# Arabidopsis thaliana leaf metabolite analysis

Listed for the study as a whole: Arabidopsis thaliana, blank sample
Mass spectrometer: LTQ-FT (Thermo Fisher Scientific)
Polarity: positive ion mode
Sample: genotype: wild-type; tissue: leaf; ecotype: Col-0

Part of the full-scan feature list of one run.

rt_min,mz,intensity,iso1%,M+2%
20.76,1125.629,8.1e3,-,-
20.77,378.039,1.3e4,-,-
20.82,1102.644,7.3e3,-,-
20.88,307.994,5.7e3,-,-
20.88,380.037,4.8e3,-,-
20.93,1101.644,8.6e3,-,-
20.94,540.612,1.4e4,-,-
20.97,249.206,2.2e4,-,-
20.97,810.888,8.3e3,-,-
21.00,378.028,7.4e3,-,-
21.02,1123.623,2.9e4,-,-
21.03,611.287,1.3e4,-,-
21.03,1125.630,8.8e3,-,-
21.08,271.188,1.1e4,-,-
21.20,609.292,1.7e4,-,-
21.20,1140.656,1.4e4,-,-
21.22,236.184,2.6e4,-,-
21.22,607.265,1.0e4,-,-
21.25,1120.728,1.8e4,-,-
21.25,309.004,9.4e3,-,-
21.26,1146.754,2.4e4,71,-
21.31,1104.706,1.6e4,-,-
21.31,611.287,7.7e3,-,-
21.32,309.991,7.8e3,-,-
21.34,609.263,8.3e3,-,-
21.40,378.039,1.1e4,-,-
21.42,376.042,1.5e4,-,-
21.43,611.287,1.0e4,-,-
21.46,561.194,1.6e4,-,-
21.48,271.188,1.6e4,-,-
21.48,810.385,9.1e3,-,-
21.49,556.238,2.2e4,-,-
21.55,609.263,8.4e3,-,-
21.58,310.001,1.1e4,-,-
21.60,249.206,2.1e4,-,-
21.60,236.186,7.1e3,-,-
21.66,1125.627,8.1e3,-,-
21.66,1102.645,7.9e3,-,-
21.69,540.612,1.2e4,-,-
21.72,271.188,1.7e4,-,-
21.77,380.032,3.5e4,-,-
21.80,516.087,1.4e4,-,-
21.81,548.037,3.6e4,-,-
21.84,436.143,3.7e4,-,-
21.84,308.003,1.1e4,-,-
21.86,1056.971,3.5e4,72,-
21.86,236.184,2.7e4,-,-
21.86,1042.204,2.3e4,-,-
21.86,249.206,1.9e4,-,-
21.86,252.110,1.6e4,-,-
21.86,376.042,1.5e4,-,-
21.86,1123.578,7.6e3,-,-
21.89,1011.188,2.5e4,-,-
21.90,910.271,2.6e4,-,-
21.92,532.073,1.8e4,-,-
21.93,235.178,1.7e4,-,-
21.95,573.092,2.1e4,-,-
21.96,311.995,2.5e4,-,-
22.04,249.206,1.8e4,-,-
22.10,323.074,1.9e4,-,-
22.13,235.182,3.3e4,-,-
22.14,249.206,1.6e4,-,-
22.16,1102.645,7.1e3,-,-
22.19,311.001,1.1e4,-,-
22.21,540.612,1.4e4,-,-
22.22,379.038,1.8e4,-,-
22.27,611.287,1.1e4,-,-
22.31,810.889,1.1e4,-,-
22.36,1139.653,2.5e4,-,-
22.36,236.184,2.2e4,-,-
22.36,377.041,2.1e4,-,-
22.36,235.178,1.9e4,-,-
22.36,1125.722,1.5e4,-,-
22.36,376.041,1.5e4,-,-
22.39,1120.729,2.2e4,-,-
22.39,367.160,2.0e4,-,-
22.40,1146.757,1.5e4,-,-
22.40,310.000,1.4e4,-,-
22.40,1101.643,1.2e4,-,-
22.48,307.996,8.3e3,-,-
22.50,235.182,3.3e4,-,-
22.51,810.385,2.6e4,-,-
22.56,1126.686,3.6e4,-,-
22.56,1123.624,3.4e4,101,-
22.63,236.184,2.1e4,-,-
22.66,377.041,1.6e4,-,-
22.69,380.032,3.4e4,-,-
22.75,1140.650,2.8e4,-,-
22.86,311.995,2.3e4,-,-
22.86,377.041,1.7e4,-,-
22.86,379.039,1.5e4,-,-
22.87,249.206,2.0e4,-,-
23.03,1101.646,1.2e4,-,-
23.04,311.995,1.9e4,-,-
23.07,376.041,1.7e4,-,-
23.07,377.041,1.7e4,-,-
23.07,379.038,1.3e4,-,-
23.07,1125.632,1.1e4,-,-
23.10,1139.651,1.8e4,-,-
23.13,308.003,1.2e4,-,-
23.21,249.206,2.1e4,-,-
23.22,236.184,2.4e4,-,-
23.22,311.995,2.4e4,-,-
23.22,466.100,1.2e4,-,-
23.24,467.098,1.9e4,-,-
23.25,953.106,2.2e4,-,-
23.25,1120.729,2.0e4,-,-
23.25,968.075,2.0e4,-,-
23.25,1344.353,1.8e4,-,-
23.25,483.121,1.7e4,-,-
23.27,471.050,2.3e4,-,-
23.30,449.068,3.1e4,-,-
23.30,391.093,2.4e4,-,-
23.30,1343.349,1.9e4,-,-
23.32,378.038,1.1e4,-,-
23.32,1101.644,1.1e4,-,-
23.33,1057.342,3.8e4,47,-
23.33,236.184,2.2e4,-,-
23.33,207.059,1.5e4,-,-
23.36,1034.446,3.2e4,102,-
23.41,1146.754,1.8e4,-,-
23.45,1125.630,1.0e4,-,-
23.50,378.027,8.1e3,-,-
23.51,609.264,7.0e3,-,-
23.54,376.042,1.8e4,-,-
23.54,609.290,1.1e4,-,-
23.56,311.997,1.2e4,-,-
23.60,378.039,1.2e4,-,-
23.60,810.387,8.6e3,-,-
23.62,380.032,3.3e4,-,-
23.62,540.947,1.5e4,-,-
23.65,1101.645,9.6e3,-,-
23.68,1139.651,1.6e4,-,-
23.68,609.264,8.4e3,-,-
23.71,540.612,1.5e4,-,-
23.74,1120.731,1.9e4,-,-
23.76,838.384,2.6e4,-,-
23.76,249.206,1.7e4,-,-
23.82,431.115,3.9e4,-,-
23.82,236.183,2.3e4,-,-
23.82,249.206,1.8e4,-,-
23.82,271.188,1.7e4,-,-
23.83,887.282,4.2e4,53,-
23.83,760.196,2.5e4,-,-
23.85,433.113,3.7e4,-,-
23.89,811.919,1.8e4,-,-
23.95,556.239,2.3e4,-,-
23.97,379.038,2.0e4,-,-
23.97,236.185,7.1e3,-,-
24.05,1146.755,1.7e4,-,-
24.06,1120.728,1.9e4,-,-
24.06,380.036,1.2e4,-,-
24.08,380.032,3.5e4,-,-
24.08,1139.652,1.7e4,-,-
24.08,609.264,1.0e4,-,-
24.09,271.188,1.7e4,-,-
24.09,249.206,1.5e4,-,-
24.12,1104.700,8.2e3,-,-
24.15,249.206,2.1e4,-,-
24.15,271.188,1.2e4,-,-
24.18,609.294,1.7e4,-,-
24.18,376.031,5.1e3,-,-
24.24,236.184,2.6e4,-,-
24.26,1009.833,2.0e4,93,-
24.27,380.032,3.2e4,-,-
24.32,311.995,1.8e4,-,-
24.32,810.384,7.0e3,-,-
24.37,1125.719,8.5e3,-,-
24.38,376.041,1.6e4,-,-
24.40,497.224,2.7e4,-,-
24.43,404.228,1.7e4,-,-
24.47,311.995,2.7e4,-,-
24.47,311.001,1.2e4,-,-
24.53,705.237,3.1e4,-,-
24.55,249.206,2.3e4,-,-
24.58,236.184,2.6e4,-,-
24.58,609.264,1.1e4,-,-
24.61,377.041,1.9e4,-,-
24.70,1139.653,1.6e4,-,-
24.72,249.206,1.8e4,-,-
24.73,611.288,1.1e4,-,-
24.78,609.292,1.2e4,-,-
24.81,380.032,3.4e4,-,-
24.81,409.110,3.1e4,-,-
24.81,795.232,2.3e4,-,-
24.82,249.206,2.2e4,-,-
24.85,271.188,2.1e4,-,-
24.88,376.042,1.8e4,-,-
24.94,609.262,1.1e4,-,-
24.99,309.004,1.0e4,-,-
25.00,378.039,1.3e4,-,-
25.02,470.165,1.6e4,-,-
25.03,308.113,3.4e4,-,-
25.03,249.207,1.1e4,-,-
25.05,492.148,2.6e4,-,-
25.05,487.182,8.5e3,-,-
25.08,404.155,2.8e4,-,-
25.10,1120.729,2.0e4,-,-
25.10,1101.644,1.3e4,-,-
25.11,236.184,2.6e4,-,-
25.11,376.042,2.2e4,-,-
25.11,1139.651,1.4e4,-,-
25.13,1160.088,2.2e4,-,-
25.13,811.919,1.8e4,-,-
25.13,236.184,1.6e4,-,-
25.14,1125.632,1.2e4,-,-
25.17,1160.210,2.7e4,-,-
25.20,311.995,2.0e4,-,-
25.23,1123.623,4.0e4,95,-
25.23,1325.668,3.5e4,-,-
25.31,1139.655,2.4e4,-,-
25.35,1103.701,2.4e4,-,-
25.38,236.184,2.8e4,-,-
25.46,311.995,3.4e4,-,-
25.46,271.188,1.6e4,-,-
25.52,249.206,2.0e4,-,-
25.54,1344.353,2.6e4,44,-
25.54,331.129,1.3e4,-,-
25.55,1102.649,8.5e3,-,-
25.61,376.042,1.6e4,-,-
25.66,611.287,1.1e4,-,-
25.69,249.206,2.1e4,-,-
25.71,271.188,1.3e4,-,-
25.74,377.041,1.9e4,-,-
25.92,1124.627,1.9e4,-,-
25.92,376.031,7.4e3,-,-
25.95,609.264,8.3e3,-,-
25.96,376.042,1.5e4,-,-
25.98,810.888,1.0e4,-,-
26.04,811.918,2.0e4,-,-
26.06,236.184,2.8e4,-,-
26.06,714.187,1.3e4,-,-
26.09,311.995,2.5e4,-,-
26.12,1125.627,1.2e4,-,-
26.15,331.129,2.6e4,-,-
26.16,236.184,3.4e4,-,-
26.21,271.188,1.6e4,-,-
26.24,953.482,3.1e4,-,-
26.25,794.569,2.3e4,-,-
26.27,953.080,4.0e4,-,-
26.29,953.682,2.7e4,-,-
26.30,1191.350,1.6e4,-,-
26.31,609.265,8.3e3,-,-
26.33,507.160,1.8e4,-,-
26.36,1120.730,2.3e4,-,-
26.36,377.041,2.2e4,-,-
26.36,310.000,1.3e4,-,-
26.42,1012.124,2.5e4,-,-
26.43,501.061,3.2e4,-,-
26.45,558.052,4.1e4,-,-
26.45,1049.450,2.8e4,-,-
26.45,421.104,1.9e4,-,-
26.45,899.174,1.6e4,-,-
26.46,479.079,2.7e4,-,-
26.46,974.178,2.6e4,-,-
26.46,309.004,1.7e4,-,-
26.46,237.069,1.5e4,-,-
26.48,1087.352,3.8e4,67,-
26.48,249.206,2.4e4,-,-
26.50,308.003,1.3e4,-,-
26.51,399.114,1.0e4,-,-
26.53,271.188,1.7e4,-,-
26.62,978.252,1.6e4,-,-
26.66,271.188,1.6e4,-,-
26.69,381.175,2.3e4,-,-
26.72,956.485,2.7e4,-,-
26.72,956.084,1.7e4,-,-
26.75,249.206,2.0e4,-,-
26.77,379.038,2.2e4,-,-
26.80,376.041,1.6e4,-,-
26.82,235.177,1.9e4,-,-
26.83,806.575,4.1e4,-,-
26.85,967.890,4.0e4,-,-
26.86,967.088,2.3e4,-,-
26.86,507.161,1.1e4,-,-
26.88,806.241,2.9e4,-,-
26.88,811.920,1.8e4,-,-
26.89,968.089,4.1e4,-,-
26.91,806.409,3.9e4,-,-
26.92,379.038,1.9e4,-,-
26.92,810.387,9.5e3,-,-
26.94,806.742,2.5e4,-,-
26.94,1209.109,2.2e4,-,-
26.94,1208.859,1.6e4,-,-
26.95,607.265,9.5e3,-,-
26.95,307.996,9.1e3,-,-
27.01,953.431,1.9e4,-,-
27.01,611.287,1.8e4,-,-
27.03,540.612,1.9e4,-,-
27.04,380.032,3.5e4,-,-
27.06,236.184,2.8e4,-,-
27.07,271.188,1.6e4,-,-
27.07,1146.755,8.9e3,-,-
27.10,235.183,8.1e3,-,-
27.13,308.003,1.7e4,-,-
27.13,376.032,6.9e3,-,-
27.17,617.148,3.6e4,-,-
27.17,271.188,1.6e4,-,-
27.24,310.000,1.3e4,-,-
27.26,810.387,8.0e3,-,-
27.27,1125.632,9.4e3,-,-
27.29,540.612,1.5e4,-,-
27.38,378.039,1.4e4,-,-
27.41,1126.688,3.3e4,-,-
27.41,1120.729,1.5e4,-,-
27.44,595.165,4.2e4,-,-
27.45,625.176,3.7e4,-,-
27.48,236.184,3.3e4,-,-
27.48,311.995,3.0e4,-,-
27.48,1123.623,2.9e4,99,-
27.48,1139.651,2.0e4,-,-
27.48,810.937,1.8e4,-,-
27.52,218.102,1.5e4,-,-
27.53,970.291,2.4e4,-,-
27.61,376.042,1.8e4,-,-
27.62,741.224,1.8e4,-,-
27.62,953.425,1.6e4,-,-
27.65,611.286,9.6e3,-,-
27.67,507.161,1.8e4,-,-
27.68,540.947,1.4e4,-,-
27.70,1120.727,1.3e4,-,-
27.71,799.340,1.4e4,-,-
27.73,714.187,3.0e4,-,-
27.73,249.207,1.5e4,-,-
27.74,236.184,3.0e4,-,-
27.76,540.244,2.3e4,-,-
27.77,376.031,9.2e3,-,-
27.80,953.421,1.8e4,-,-
27.85,609.264,9.8e3,-,-
27.88,236.184,3.3e4,-,-
27.93,540.612,1.8e4,-,-
27.94,380.032,3.8e4,-,-
27.94,378.039,1.6e4,-,-
27.96,249.206,2.3e4,-,-
27.99,889.451,2.0e4,-,-
27.99,1120.730,1.4e4,-,-
28.00,1139.655,1.3e4,-,-
28.02,880.359,1.8e4,-,-
28.03,1066.940,2.4e4,-,-
28.03,1066.740,1.3e4,-,-
28.03,376.031,7.2e3,-,-
28.05,889.120,1.7e4,-,-
28.11,223.435,1.5e4,-,-
28.15,774.244,1.3e4,-,-
28.23,235.178,1.9e4,-,-
28.35,379.038,1.8e4,-,-
28.35,311.001,1.2e4,-,-
28.40,378.039,1.2e4,-,-
28.43,311.995,2.4e4,-,-
28.49,540.947,1.6e4,-,-
28.52,1120.728,1.9e4,-,-
28.52,1139.651,1.4e4,-,-
28.56,376.032,9.6e3,-,-
28.56,307.996,9.0e3,-,-
28.58,380.032,3.3e4,-,-
28.58,376.042,1.9e4,-,-
28.67,540.612,1.4e4,-,-
28.72,953.439,2.1e4,-,-
28.72,1125.631,1.0e4,-,-
28.72,810.387,8.6e3,-,-
28.75,347.168,3.2e4,-,-
28.75,249.206,3.1e4,-,-
28.78,342.212,2.0e4,-,-
28.85,376.042,1.4e4,-,-
28.85,607.264,1.2e4,-,-
28.87,249.206,1.9e4,-,-
28.87,975.241,1.7e4,-,-
28.87,311.001,1.1e4,-,-
28.88,540.612,1.5e4,-,-
28.90,760.229,2.3e4,-,-
28.90,376.031,9.9e3,-,-
28.93,310.007,4.8e3,-,-
28.94,609.264,1.2e4,-,-
28.96,380.032,4.0e4,-,-
29.00,1139.654,1.2e4,-,-
29.02,810.833,7.8e3,-,-
29.05,1120.729,1.1e4,-,-
29.05,609.264,8.7e3,-,-
29.08,311.995,2.6e4,-,-
29.08,1125.630,7.6e3,-,-
29.10,1146.755,1.1e4,-,-
29.11,249.206,2.0e4,-,-
29.13,840.342,2.2e4,-,-
29.13,412.218,1.3e4,-,-
29.16,503.191,2.0e4,-,-
29.16,810.387,1.3e4,-,-
29.17,236.184,3.1e4,-,-
29.17,538.228,2.8e4,-,-
29.19,271.188,1.7e4,-,-
29.26,714.187,2.1e4,-,-
29.26,1118.675,2.0e4,-,-
29.32,249.206,2.1e4,-,-
29.34,1179.316,3.5e4,-,-
29.35,1123.363,3.1e4,54,-
29.35,601.153,3.1e4,-,-
29.35,545.199,3.1e4,-,-
29.40,307.996,1.1e4,-,-
29.43,378.028,1.2e4,-,-
29.51,1125.627,1.2e4,-,-
29.52,308.003,1.5e4,-,-
